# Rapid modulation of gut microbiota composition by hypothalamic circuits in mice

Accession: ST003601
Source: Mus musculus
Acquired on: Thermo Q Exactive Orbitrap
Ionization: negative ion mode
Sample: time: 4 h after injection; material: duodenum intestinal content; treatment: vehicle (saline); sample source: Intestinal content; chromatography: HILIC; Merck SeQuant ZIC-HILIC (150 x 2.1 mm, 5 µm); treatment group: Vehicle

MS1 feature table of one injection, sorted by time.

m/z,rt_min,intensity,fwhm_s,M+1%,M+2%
517.9891,9.27,1.4e5,13,-,-
355.1992,9.27,1.2e5,39,-,-
365.2470,9.27,4.5e4,16,-,-
301.9826,9.32,7.3e5,16,-,-
74.9404,9.32,7.0e5,16,-,-
250.9764,9.32,5.9e5,16,-,-
462.9893,9.32,5.7e5,16,-,-
246.9824,9.32,5.7e5,16,-,-
303.9797,9.32,5.7e5,13,-,-
108.9211,9.32,5.4e5,16,-,-
464.9863,9.32,4.4e5,13,-,-
91.9674,9.32,4.1e5,16,-,-
328.4847,9.32,3.9e5,16,-,-
127.9448,9.32,3.5e5,16,-,-
466.9837,9.32,2.0e5,13,-,-
252.9735,9.32,1.9e5,13,-,-
84.9765,9.32,1.5e5,19,-,-
357.9812,9.32,1.4e5,13,-,-
94.9259,9.32,1.2e5,26,-,-
153.8698,9.32,1.1e5,26,-,-
389.2464,9.32,9.4e4,42,-,-
187.0202,9.32,9.1e4,29,-,-
166.0650,9.32,6.7e4,16,-,-
397.1319,9.32,4.9e4,22,-,-
92.9287,9.38,1.9e5,32,-,-
134.8960,9.38,1.2e5,52,-,-
164.0132,9.38,9.3e4,26,-,-
391.1754,9.38,5.8e4,23,-,-
316.1879,9.43,5.9e5,29,-,-
352.1647,9.43,4.5e5,29,-,-
338.1490,9.43,3.5e5,23,-,-
468.1685,9.43,3.0e5,19,-,-
294.0860,9.43,2.8e5,13,-,-
225.0830,9.43,2.6e5,13,-,-
354.1617,9.43,1.1e5,26,-,-
295.1066,9.43,1.1e5,16,-,-
202.9526,9.43,8.1e4,32,-,-
94.0121,9.43,4.8e4,29,-,-
259.8159,9.49,7.6e5,13,-,-
259.1297,9.49,7.4e5,19,12,-
